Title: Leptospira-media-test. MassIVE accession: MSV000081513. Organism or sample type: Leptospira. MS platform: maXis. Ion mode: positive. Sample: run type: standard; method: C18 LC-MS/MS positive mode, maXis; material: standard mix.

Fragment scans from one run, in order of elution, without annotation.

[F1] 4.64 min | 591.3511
233.134 : 11.5; 278.190 : 100.0; 279.193 : 17.5

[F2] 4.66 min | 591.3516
233.131 : 13.5; 278.190 : 100.0; 279.193 : 26.4

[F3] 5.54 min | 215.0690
103.006 : 23.9; 184.112 : 100.0; 185.114 : 18.8; 212.106 : 69.9
213.111 : 19.1

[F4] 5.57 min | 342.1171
212.106 : 8.8; 268.096 : 100.0; 269.102 : 16.9; 286.106 : 8.4
298.074 : 6.7; 314.086 : 23.6; 316.086 : 29.9; 317.091 : 5.5
319.098 : 6.6; 328.102 : 22.2; 333.115 : 7.6; 334.096 : 48.4
335.100 : 4.4; 342.117 : 26.2

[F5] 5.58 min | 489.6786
268.096 : 21.7; 314.086 : 20.9; 316.085 : 4.0; 319.097 : 10.2
328.101 : 42.5; 333.113 : 30.8; 334.099 : 7.8; 342.117 : 100.0
343.121 : 9.9; 388.106 : 5.2; 489.678 : 8.7

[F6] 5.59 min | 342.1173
212.104 : 7.3; 268.096 : 100.0; 269.099 : 18.8; 286.110 : 5.9
298.075 : 8.9; 305.079 : 4.7; 314.085 : 16.7; 316.088 : 17.7
317.090 : 4.6; 319.095 : 4.3; 328.100 : 27.4; 334.096 : 38.5
335.099 : 7.1; 342.118 : 12.1

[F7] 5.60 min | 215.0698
56.970 : 8.5; 103.010 : 7.5; 121.017 : 14.9; 139.027 : 4.8
184.112 : 100.0; 185.115 : 13.1; 190.050 : 6.0; 212.107 : 84.8
213.109 : 20.8

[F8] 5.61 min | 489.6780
268.096 : 33.3; 269.100 : 6.1; 314.086 : 29.8; 316.085 : 6.3
319.098 : 10.3; 328.101 : 57.5; 329.104 : 5.3; 333.113 : 35.4
334.096 : 10.3; 342.117 : 100.0; 343.119 : 9.9; 388.106 : 8.7
489.677 : 6.9

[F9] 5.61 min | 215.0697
84.996 : 6.9; 156.082 : 8.2; 184.084 : 6.6; 184.112 : 83.3
185.117 : 12.8; 196.115 : 6.6; 212.106 : 100.0; 213.110 : 14.3

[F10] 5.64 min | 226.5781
184.112 : 75.4; 189.549 : 28.4; 212.105 : 100.0

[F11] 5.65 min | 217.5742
162.092 : 18.6; 184.111 : 100.0; 185.118 : 26.4; 189.109 : 17.6
212.106 : 90.2; 213.113 : 22.5

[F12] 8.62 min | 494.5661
494.566 : 100.0

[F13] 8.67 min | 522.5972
522.506 : 4.0; 522.597 : 100.0

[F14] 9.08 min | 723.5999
723.602 : 100.0

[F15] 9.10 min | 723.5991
579.522 : 3.1; 723.602 : 100.0

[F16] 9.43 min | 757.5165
175.133 : 6.6; 184.071 : 4.0; 755.457 : 10.5; 757.520 : 100.0

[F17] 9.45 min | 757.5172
184.076 : 4.0; 389.241 : 4.1; 447.294 : 4.1; 755.455 : 6.7
757.517 : 100.0

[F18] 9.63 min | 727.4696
87.044 : 4.3; 157.126 : 5.2; 203.126 : 5.0; 591.368 : 5.3
727.467 : 100.0

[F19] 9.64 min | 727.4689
417.243 : 5.1; 704.475 : 7.3; 704.986 : 4.2; 705.474 : 4.2
727.472 : 100.0

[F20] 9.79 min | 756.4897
87.043 : 4.9; 417.243 : 4.0; 533.327 : 4.5; 591.369 : 3.9
756.490 : 100.0

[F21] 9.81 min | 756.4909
417.243 : 4.7; 707.460 : 4.2; 733.501 : 4.4; 756.491 : 100.0

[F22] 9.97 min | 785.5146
87.045 : 6.8; 184.069 : 6.3; 533.332 : 6.5; 762.514 : 4.1
763.011 : 6.8; 785.513 : 100.0

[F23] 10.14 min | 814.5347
417.250 : 6.6; 475.288 : 6.5; 534.330 : 5.2; 591.372 : 8.6
649.410 : 7.5; 814.533 : 100.0

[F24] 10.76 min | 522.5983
270.313 : 3.1; 276.850 : 4.0; 522.596 : 100.0

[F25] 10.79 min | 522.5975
270.312 : 2.8; 522.597 : 100.0

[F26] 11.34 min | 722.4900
439.206 : 9.1; 495.264 : 60.0; 496.269 : 22.1; 551.330 : 92.9
552.331 : 32.7; 553.334 : 7.8; 607.389 : 100.0; 608.395 : 41.7
609.389 : 8.3; 663.454 : 85.0; 664.460 : 38.8; 665.456 : 9.5
685.435 : 67.6; 686.445 : 16.5
